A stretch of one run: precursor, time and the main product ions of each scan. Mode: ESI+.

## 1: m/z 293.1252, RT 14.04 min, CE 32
strong (>30%): 158.9953 174.9903 202.8730 218.8687 220.8840 229.0736 248.8993 264.8234 265.0935
medium (5-30%): 84.9593

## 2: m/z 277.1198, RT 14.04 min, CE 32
strong (>30%): 235.1692 277.1175
medium (5-30%): 57.0702 72.9374 84.9600 179.1073 190.8730 206.8676 208.8837 230.9186

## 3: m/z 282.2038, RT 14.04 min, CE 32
strong (>30%): 250.1779
medium (5-30%): 80.9479 84.9599 214.0414 253.8835

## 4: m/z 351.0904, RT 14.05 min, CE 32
strong (>30%): 202.8745 218.8676 220.8836 304.9424 322.9557 351.0904
medium (5-30%): 84.9591 201.8651 230.8660 274.9801

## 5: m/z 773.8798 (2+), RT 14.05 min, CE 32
strong (>30%): 439.9148 598.8910 599.8917 757.8625 916.8407
medium (5-30%): 453.9314 584.9160 596.8953 612.8998 758.8599

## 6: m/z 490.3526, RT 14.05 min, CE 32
strong (>30%): 85.0286 490.3565
medium (5-30%): 56.9451 80.9487 88.0179 113.9395 337.9906

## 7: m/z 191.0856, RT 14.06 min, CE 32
strong (>30%): 191.0856
weak (<5%): 126.9266 127.9565 144.9363 145.9673 165.0710 189.0697

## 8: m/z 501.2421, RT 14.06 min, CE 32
strong (>30%): 91.0542 129.0705 152.0175 180.0121 273.0558 501.2422
medium (5-30%): 79.0550 107.0501 117.0701 145.0617

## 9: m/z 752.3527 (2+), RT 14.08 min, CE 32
strong (>30%): 439.9168 598.8912 599.8918
medium (5-30%): 291.8038 308.8138 437.9169 453.9286 596.8928 711.8178 734.4552

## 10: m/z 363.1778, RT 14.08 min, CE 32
strong (>30%): 363.1827
medium (5-30%): 64.9641 80.9480 222.9043 348.7703

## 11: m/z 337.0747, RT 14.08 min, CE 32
strong (>30%): 337.0778
medium (5-30%): 202.8737 218.8678 220.8833 290.9639 308.9699
weak (<5%): 190.8738 208.8852 308.8983 322.9218

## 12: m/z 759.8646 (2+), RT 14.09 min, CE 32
strong (>30%): 439.9152 598.8912 599.8921
medium (5-30%): 405.8710 453.9263 596.8967 597.9085 612.8957 757.8665 920.8380

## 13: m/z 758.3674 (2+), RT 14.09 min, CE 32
strong (>30%): 439.9163 596.8992 598.8906
medium (5-30%): 405.8737 453.9294 594.8984 599.8914 612.9005 740.5004 916.8551

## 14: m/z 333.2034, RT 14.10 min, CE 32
strong (>30%): 333.2071
medium (5-30%): 218.8693 220.8855 315.1982
weak (<5%): 78.8836 80.9480 84.9598 277.1055 297.1780

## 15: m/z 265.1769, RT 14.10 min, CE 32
strong (>30%): 202.9864 220.9932 223.1356 227.9540 265.1741
medium (5-30%): 84.9596 146.9754 208.8850 232.9946 251.0091

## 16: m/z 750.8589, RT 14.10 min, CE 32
strong (>30%): 72.9235 347.8369 359.5396 397.4962

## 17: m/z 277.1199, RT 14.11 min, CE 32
strong (>30%): 235.1690
medium (5-30%): 57.0702 72.9369 84.9600 179.1062 206.8700 208.8836 248.8515 262.9317 277.1163

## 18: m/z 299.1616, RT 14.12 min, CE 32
strong (>30%): 84.9598 215.1435 253.8459 254.8575 255.8633 271.8553 281.0536 282.2786 283.0423 285.0311

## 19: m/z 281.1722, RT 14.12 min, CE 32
strong (>30%): 281.1694
medium (5-30%): 57.0701 80.9477 84.9603 165.0902 180.8866 226.8893 249.1845 266.9965
weak (<5%): 202.8961

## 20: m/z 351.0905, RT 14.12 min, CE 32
strong (>30%): 202.8737 218.8674 220.8833 322.9571 351.0916
medium (5-30%): 230.8677 258.8658 274.9812 304.9406 337.1309

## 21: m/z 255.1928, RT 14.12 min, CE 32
strong (>30%): 84.9598 208.9791 213.0102 222.9948 241.0061 255.1968
medium (5-30%): 164.9878 194.9998 196.9576 226.9822

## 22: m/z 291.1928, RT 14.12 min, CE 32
strong (>30%): 176.0823 208.8843 218.8674 220.8837 249.1857
medium (5-30%): 72.9375 84.9600 202.8750 263.0931 276.9438

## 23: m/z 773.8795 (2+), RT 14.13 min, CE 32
strong (>30%): 439.9167 598.8906 599.8942 757.8688 916.8457
medium (5-30%): 405.8767 584.9107 596.9003 612.8914 917.8309

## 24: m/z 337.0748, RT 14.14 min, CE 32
strong (>30%): 195.0993
medium (5-30%): 202.8743 208.8838 209.1142 218.8689 220.8840 290.9647 308.9707 319.2234 322.9171

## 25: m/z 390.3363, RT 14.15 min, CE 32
strong (>30%): 390.3417
medium (5-30%): 67.0544 79.0544 80.9482 81.0701 91.0548 93.0702 99.0440 119.0855 331.2602

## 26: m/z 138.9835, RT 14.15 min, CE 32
strong (>30%): 53.0243 56.0357 62.9360 69.0987 76.9854 90.0897 91.9177 97.9186 104.8817 125.9679

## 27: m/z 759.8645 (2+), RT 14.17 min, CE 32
strong (>30%): 439.9159 598.8912 599.8928
medium (5-30%): 405.8724 435.9266 440.9136 453.9316 584.9055 596.8953 757.8694

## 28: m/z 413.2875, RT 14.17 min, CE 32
strong (>30%): 301.1428
medium (5-30%): 80.9479 82.9452 146.9335 171.0044 189.0157

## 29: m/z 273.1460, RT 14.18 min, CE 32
strong (>30%): 185.0575
medium (5-30%): 67.9350 81.0311 201.8639 202.8728 203.0696 218.8678 219.8755 220.8845
weak (<5%): 203.8800

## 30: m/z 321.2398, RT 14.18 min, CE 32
strong (>30%): 80.9481 84.9608 204.8738 206.8875 216.8759 220.8729 222.8830 261.1369 263.0599 306.9419

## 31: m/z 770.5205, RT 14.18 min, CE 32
strong (>30%): 434.2942 752.5011
medium (5-30%): 117.0145 208.1319 388.2795 416.2835 436.3037 439.9207

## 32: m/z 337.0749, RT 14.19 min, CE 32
strong (>30%): 337.0758
medium (5-30%): 202.8745 208.8846 218.8679 220.8829 290.9638 301.2162 308.9708 319.2250 322.9230

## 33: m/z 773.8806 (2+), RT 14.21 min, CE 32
strong (>30%): 439.9188 598.8920 599.8917 757.8783
medium (5-30%): 584.9067 596.8967 612.8900 758.8707 916.8351 917.8284

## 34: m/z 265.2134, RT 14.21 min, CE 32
strong (>30%): 96.9372 146.9735 202.9862 208.8824 220.9950 227.9527 232.9931 234.9603 236.9571 251.0045

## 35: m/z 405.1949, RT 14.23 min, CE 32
strong (>30%): 373.1684 391.1791
medium (5-30%): 273.0794 291.0898
weak (<5%): 355.1560

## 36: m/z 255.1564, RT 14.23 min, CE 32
strong (>30%): 84.9598 164.9882 194.9991 208.9786 213.0094 222.9930 241.0063
medium (5-30%): 190.9695 196.9564 226.9886

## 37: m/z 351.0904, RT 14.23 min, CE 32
strong (>30%): 304.9432 322.9573 337.1294 351.0903
medium (5-30%): 201.8665 202.8736 203.8778 218.8682 220.8846 274.9788

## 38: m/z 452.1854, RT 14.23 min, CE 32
strong (>30%): 80.9481 288.0453 334.1220 388.1313 420.1567
medium (5-30%): 73.0144 290.0182 377.2038

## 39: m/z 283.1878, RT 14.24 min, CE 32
strong (>30%): 57.0703 71.0856 81.0695 84.9598 95.0855 283.1911
medium (5-30%): 69.0703 109.1011 251.1823 255.8819

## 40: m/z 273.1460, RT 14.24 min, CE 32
strong (>30%): 202.8732 218.8680 219.8755 220.8843
medium (5-30%): 51.9402 67.9355 185.0576 201.8652 203.8809 212.9713

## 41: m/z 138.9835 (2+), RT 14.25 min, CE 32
strong (>30%): 57.1162 76.5360 89.8442 137.1087 179.7540 183.9393

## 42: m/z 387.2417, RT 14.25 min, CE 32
strong (>30%): 337.2047 355.2156 373.2261
medium (5-30%): 319.1947 387.2461

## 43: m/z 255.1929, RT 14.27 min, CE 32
strong (>30%): 84.9598 208.9794 213.0106 222.9951 241.0048
medium (5-30%): 139.0729 164.9892 195.0002 196.9571 226.9834

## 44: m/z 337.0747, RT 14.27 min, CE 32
strong (>30%): 337.0783
medium (5-30%): 181.0840 195.0992 202.8741 218.8684 220.8851 272.9513 290.9645 308.9772 319.2261

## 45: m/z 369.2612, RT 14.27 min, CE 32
strong (>30%): 369.2623
medium (5-30%): 337.2071
weak (<5%): 80.9480 100.9359 128.9868 147.1163 231.0298 245.0486 355.2172

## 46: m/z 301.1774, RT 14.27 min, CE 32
strong (>30%): 155.0381 173.0483 175.0441 193.0553 245.0786
medium (5-30%): 84.9591 159.0818 253.8662 254.8454 287.8664

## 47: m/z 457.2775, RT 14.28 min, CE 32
strong (>30%): 457.2778
weak (<5%): 50.8059 69.6674 80.9477 248.4640 248.5231

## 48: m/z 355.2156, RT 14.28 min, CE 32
strong (>30%): 337.2021 355.2111
medium (5-30%): 80.9486 84.9594 146.9739 147.0026 224.1525 319.1918

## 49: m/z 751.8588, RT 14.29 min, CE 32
strong (>30%): 80.9483 418.2939 439.9113
medium (5-30%): 148.9781

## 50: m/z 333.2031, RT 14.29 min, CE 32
strong (>30%): 301.1401 333.2026
medium (5-30%): 80.9476 98.9833 218.8693 220.8834 315.1977
weak (<5%): 83.8716

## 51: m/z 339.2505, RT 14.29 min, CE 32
strong (>30%): 339.2510
medium (5-30%): 202.8735 220.8852 304.9433 310.9315 322.9526 325.1683
weak (<5%): 218.8705 307.1429 311.9147

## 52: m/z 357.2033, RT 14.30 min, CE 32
strong (>30%): 357.2057
medium (5-30%): 202.8745 218.8698 220.8854 290.9645 296.9526 308.9703 321.1175
weak (<5%): 343.1487

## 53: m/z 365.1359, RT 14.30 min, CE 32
strong (>30%): 336.9306 365.1324
medium (5-30%): 80.9475 202.8705 218.8680
weak (<5%): 220.8840 230.8671 248.7675 318.9194

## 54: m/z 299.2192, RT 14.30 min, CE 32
strong (>30%): 299.2195
weak (<5%): 299.0563

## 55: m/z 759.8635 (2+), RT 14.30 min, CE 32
strong (>30%): 439.9171 598.8911 599.8928 757.8692
medium (5-30%): 405.8736 435.9239 453.9312 596.8956 612.8960 920.8386

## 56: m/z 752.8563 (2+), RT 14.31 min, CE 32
strong (>30%): 418.2931 439.9181 598.8909 599.8983 734.4728
medium (5-30%): 405.8816 419.2973 440.9154 735.4573 757.8773

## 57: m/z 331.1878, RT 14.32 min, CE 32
strong (>30%): 331.1915
medium (5-30%): 98.9844 144.9970 201.0607
weak (<5%): 72.9219 80.9486 91.0545 113.9480 130.9811 159.0108

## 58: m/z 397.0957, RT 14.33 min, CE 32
strong (>30%): 91.0543 253.0744 279.0541 297.0644 397.0950
medium (5-30%): 131.0382 235.0645 271.0853
weak (<5%): 261.0430 311.0800

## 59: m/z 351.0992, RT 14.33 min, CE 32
strong (>30%): 202.8733 218.8677 220.8843 304.9415 319.1508 322.9561
medium (5-30%): 80.9476 91.0539 258.8632 336.9416

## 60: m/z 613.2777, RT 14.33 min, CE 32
strong (>30%): 335.1252
medium (5-30%): 52.0679 80.9478 301.1425
weak (<5%): 53.0139 296.8123

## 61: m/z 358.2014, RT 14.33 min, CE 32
strong (>30%): 269.2477
medium (5-30%): 269.3112 329.9008
weak (<5%): 57.0246 80.9482 91.0544 108.9523 202.0934 203.8730

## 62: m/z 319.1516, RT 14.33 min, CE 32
strong (>30%): 91.0543 319.1520
medium (5-30%): 155.0316 173.0429 202.8735 218.8683 219.8748 220.8839 263.0878 304.9382

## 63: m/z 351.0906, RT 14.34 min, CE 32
strong (>30%): 202.8736 218.8683 322.9549 351.0904
medium (5-30%): 91.0542 201.8658 220.8838 274.9795 304.9406 319.1502

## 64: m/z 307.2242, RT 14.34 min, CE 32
strong (>30%): 307.2267
medium (5-30%): 80.9482 220.8830 278.8509
weak (<5%): 84.9596 173.0505 202.8755 204.8719 222.8830 302.7520

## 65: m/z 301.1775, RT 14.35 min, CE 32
strong (>30%): 155.0367 175.0437 245.0791
medium (5-30%): 62.0602 63.9531 109.0176 171.0030 173.0480 269.0330

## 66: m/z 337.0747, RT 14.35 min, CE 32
strong (>30%): 202.8733 218.8677 220.8828 290.9621 308.9793
medium (5-30%): 190.8739 208.8851 258.8640 308.9036 322.9208

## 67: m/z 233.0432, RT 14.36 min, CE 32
strong (>30%): 173.0486 201.0448
medium (5-30%): 84.9597 99.0805 100.9910 155.0382 189.0165 191.0591 205.0108 219.0281

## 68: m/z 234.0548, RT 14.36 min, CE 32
strong (>30%): 84.9595 145.0495 174.0517 202.0485
medium (5-30%): 55.9345 72.9370 90.9476 142.9788 156.0406 220.0276

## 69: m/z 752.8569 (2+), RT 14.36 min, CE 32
strong (>30%): 439.9142 598.8974 599.8872
medium (5-30%): 397.9039 405.8699 437.9189 440.9193 526.8385 596.8926 711.8301

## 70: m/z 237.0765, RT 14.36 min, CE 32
strong (>30%): 224.0640
medium (5-30%): 73.0465 80.9480 84.9591 99.0804 195.9114 196.9203 197.9290 205.9883 208.0703

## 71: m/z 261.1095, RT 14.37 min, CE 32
strong (>30%): 84.9599 135.0132 153.0247 214.9641 220.8798 233.1076 246.9510 247.0531
medium (5-30%): 243.2151 247.0028

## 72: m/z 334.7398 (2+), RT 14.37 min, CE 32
strong (>30%): 339.7425 524.4125

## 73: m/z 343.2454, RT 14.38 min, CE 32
strong (>30%): 284.2664 343.2446
medium (5-30%): 283.2631
weak (<5%): 231.0047

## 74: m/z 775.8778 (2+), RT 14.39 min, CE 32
strong (>30%): 439.9141 598.8918 599.8925 757.8517
medium (5-30%): 397.9056 437.9212 440.9153 584.8999 612.8875 758.8738

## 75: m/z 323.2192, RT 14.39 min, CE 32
strong (>30%): 72.9368 190.8727 208.8834 218.8672 308.9342 323.2212
medium (5-30%): 149.0240 206.8687 220.8848 266.9592

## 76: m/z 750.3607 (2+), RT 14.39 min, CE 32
strong (>30%): 416.2798
medium (5-30%): 289.2039 598.8871 732.4808
weak (<5%): 233.1394 246.1481 299.1999 416.1505

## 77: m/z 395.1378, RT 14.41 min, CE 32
strong (>30%): 235.0642 253.0744 279.0541 297.0643 363.1109
medium (5-30%): 131.0385 179.0014 217.0540 261.0447 381.1216

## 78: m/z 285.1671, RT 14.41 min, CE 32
strong (>30%): 155.0314 173.0423 285.1686
medium (5-30%): 84.9599 229.1051 256.8821
weak (<5%): 80.9478 81.0885 238.8708 258.8783

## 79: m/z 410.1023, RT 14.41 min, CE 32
strong (>30%): 105.0333 149.0234 221.9614 278.0233
medium (5-30%): 55.9347 165.9724 239.9698 248.9485 265.9633 266.9593

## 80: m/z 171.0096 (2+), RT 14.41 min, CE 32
strong (>30%): 74.9310 108.9413 110.9569 157.0180
medium (5-30%): 78.9305 89.0711 95.9333 106.9573 124.9702 156.9626

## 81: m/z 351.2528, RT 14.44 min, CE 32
strong (>30%): 202.8739 218.8681 220.8839 301.2170 304.9413 319.2267 322.9549
medium (5-30%): 219.8737 274.9790 323.9492

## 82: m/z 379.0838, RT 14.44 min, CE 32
strong (>30%): 149.0242 248.9492 266.9582
medium (5-30%): 80.9486 102.9498 169.9671 323.0223 379.0845

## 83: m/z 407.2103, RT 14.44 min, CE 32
strong (>30%): 375.1880 393.1989
medium (5-30%): 80.9482 115.0922 155.0113 275.0998 293.1052

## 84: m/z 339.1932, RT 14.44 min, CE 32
strong (>30%): 339.1891
weak (<5%): 202.8731 220.8803 310.9297 322.9496

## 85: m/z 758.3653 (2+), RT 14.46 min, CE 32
strong (>30%): 439.9140 596.8969 598.8915 599.8892
medium (5-30%): 405.8764 435.9225 437.9182 755.8672 917.8281 918.8296

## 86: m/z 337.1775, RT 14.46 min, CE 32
strong (>30%): 202.8739 218.8680 220.8838 290.9637 308.9780 322.9216
medium (5-30%): 208.8839 258.8599 308.9005 319.2254

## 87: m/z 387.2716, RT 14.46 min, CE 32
strong (>30%): 355.1551 373.1662
medium (5-30%): 183.0326 387.2722
weak (<5%): 165.0224 229.0908 247.0992 265.1133 279.0930 374.1730

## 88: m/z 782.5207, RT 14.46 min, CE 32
strong (>30%): 448.3042 782.5183
medium (5-30%): 83.8870 166.8879 215.1429 402.3072 430.2954 446.2989 591.6268 764.4977

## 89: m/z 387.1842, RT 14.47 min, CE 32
strong (>30%): 355.1553 373.1671
medium (5-30%): 165.0219 247.1004 387.1816
weak (<5%): 183.0331 229.0916 265.1129

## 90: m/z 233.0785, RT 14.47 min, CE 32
strong (>30%): 173.0488 201.0448
medium (5-30%): 84.9597 99.0811 100.9914 155.0383 191.0593 205.0120 219.0275 233.0770

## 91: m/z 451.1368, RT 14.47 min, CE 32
strong (>30%): 80.9481 81.0697 85.0283 95.0854
medium (5-30%): 144.9982 328.9271

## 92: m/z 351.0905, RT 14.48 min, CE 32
strong (>30%): 322.9568 351.0897
medium (5-30%): 201.8654 202.8733 218.8683 220.8842 230.8672 258.8603 274.9788 304.9434

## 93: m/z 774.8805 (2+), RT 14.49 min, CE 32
strong (>30%): 439.9164 598.8907 599.8918 757.8742
medium (5-30%): 440.9145 584.9106 596.8976 758.8618 916.8394 917.8560

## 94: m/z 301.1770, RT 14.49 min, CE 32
strong (>30%): 155.0378 173.0482 175.0428 187.1112 193.0541 218.8647 245.0791 253.8684 272.8594 287.8610

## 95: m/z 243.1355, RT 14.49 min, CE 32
strong (>30%): 229.0754 243.1338
medium (5-30%): 99.0807 105.0337 196.9193 196.9705 202.8735 210.9763 214.9711 220.8844

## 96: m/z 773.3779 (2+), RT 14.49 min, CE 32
strong (>30%): 439.9182 598.8906 599.8896 757.8683 916.8379
medium (5-30%): 584.9044 596.9001 612.8933 758.8594 917.8238

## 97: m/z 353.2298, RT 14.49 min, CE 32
strong (>30%): 353.2319
medium (5-30%): 80.9479 219.1747 232.1712 324.9515

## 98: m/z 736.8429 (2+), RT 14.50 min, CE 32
strong (>30%): 439.9132 598.8911
medium (5-30%): 274.7976 297.8087 397.9042 430.2943 437.9272 596.8865 599.9053 711.8185

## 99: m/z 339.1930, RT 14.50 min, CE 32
strong (>30%): 202.8727 218.8685 220.8838 292.9179 304.9410 310.9298 322.9540
medium (5-30%): 252.2392 258.9808 297.0303

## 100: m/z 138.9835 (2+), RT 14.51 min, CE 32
strong (>30%): 61.9297 91.0222 114.0138

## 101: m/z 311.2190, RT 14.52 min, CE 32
strong (>30%): 311.2193
weak (<5%): 80.9478 84.9599 158.9736 159.1249 202.8769 208.8825 218.8700 225.0429 241.0352

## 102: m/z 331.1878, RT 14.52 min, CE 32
strong (>30%): 331.1926
medium (5-30%): 98.9841 176.9894 275.1253
weak (<5%): 66.0327 69.9211 80.9471 81.0706 322.1200

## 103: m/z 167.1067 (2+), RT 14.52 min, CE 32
strong (>30%): 88.9532 91.9403 104.9482 106.9638
medium (5-30%): 74.9377 116.9598 120.9429 132.9429 134.9586 152.9701

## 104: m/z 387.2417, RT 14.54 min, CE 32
strong (>30%): 337.2045 355.2155
medium (5-30%): 319.1945 373.2263

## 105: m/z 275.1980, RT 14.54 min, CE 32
strong (>30%): 84.9597 202.8731 203.8773 206.8889 214.9681 220.8826 222.8868 257.1803
medium (5-30%): 139.0742 204.8709

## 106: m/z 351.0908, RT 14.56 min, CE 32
strong (>30%): 202.8740 218.8681 322.9550 351.0917
medium (5-30%): 67.9351 203.8804 219.8745 220.8833 274.9797 304.9410

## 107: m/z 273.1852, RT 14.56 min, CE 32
strong (>30%): 255.1740 273.1821
medium (5-30%): 67.9349 201.8640 202.8736 203.8802 212.9730 218.8684 219.8743 220.8832

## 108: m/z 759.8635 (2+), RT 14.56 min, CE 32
strong (>30%): 439.9157 598.8908
medium (5-30%): 405.8733 435.9206 453.9259 596.8979 597.9039 599.8917 757.8644 920.8361

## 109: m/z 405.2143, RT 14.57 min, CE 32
strong (>30%): 232.1078 373.1881 391.1928
medium (5-30%): 80.9478 139.0721 170.9966 189.0050 371.1721 389.1780 405.2086

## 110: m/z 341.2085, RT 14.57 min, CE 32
strong (>30%): 327.1832 341.2038
medium (5-30%): 80.9483 309.1703 323.1935
weak (<5%): 312.9246

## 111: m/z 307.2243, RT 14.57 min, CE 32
strong (>30%): 307.2275
medium (5-30%): 80.9475 84.9600 202.8738 204.8741 218.8689 220.8807 221.8815 222.8835 278.8514

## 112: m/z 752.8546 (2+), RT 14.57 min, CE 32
strong (>30%): 439.9149 598.8889
medium (5-30%): 416.2794 418.2885 440.9191 453.9331 552.8492 596.9009 599.8920 711.8116

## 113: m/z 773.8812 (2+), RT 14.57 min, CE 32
strong (>30%): 439.9167 598.8925 599.8915 757.8690 916.8383
medium (5-30%): 584.9193 596.8956 612.8937 758.8661 917.8329

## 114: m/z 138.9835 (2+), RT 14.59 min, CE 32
strong (>30%): 62.6314 97.1642 128.6548 262.0850

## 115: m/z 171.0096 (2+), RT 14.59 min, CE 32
strong (>30%): 74.9310 108.9413 110.9568 157.0180
medium (5-30%): 72.0443 78.9309 89.0710 95.9333 106.9574 156.9637

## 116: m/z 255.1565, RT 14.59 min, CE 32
strong (>30%): 84.9598 208.9792 213.0098 222.9947 241.0057
medium (5-30%): 80.9477 164.9892 195.0007 196.9564 226.9838

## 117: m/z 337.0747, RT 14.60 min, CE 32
strong (>30%): 202.8731 218.8679 220.8829 290.9649 308.9799
medium (5-30%): 208.8845 230.8685 276.8744 308.9024 322.9441

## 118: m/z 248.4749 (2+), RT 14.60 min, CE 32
strong (>30%): 99.0806 163.0394 170.9572 188.9684 202.8956 202.9836 220.9053
medium (5-30%): 174.9007 184.8858 227.4521

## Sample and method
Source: Homo sapiens
Mass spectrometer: Thermo Q Exactive HF-X Orbitrap
Clinical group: normal semen quality
Material: seminal plasma
Birth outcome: Live birth
Sample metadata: seminal quality: NSQ
Data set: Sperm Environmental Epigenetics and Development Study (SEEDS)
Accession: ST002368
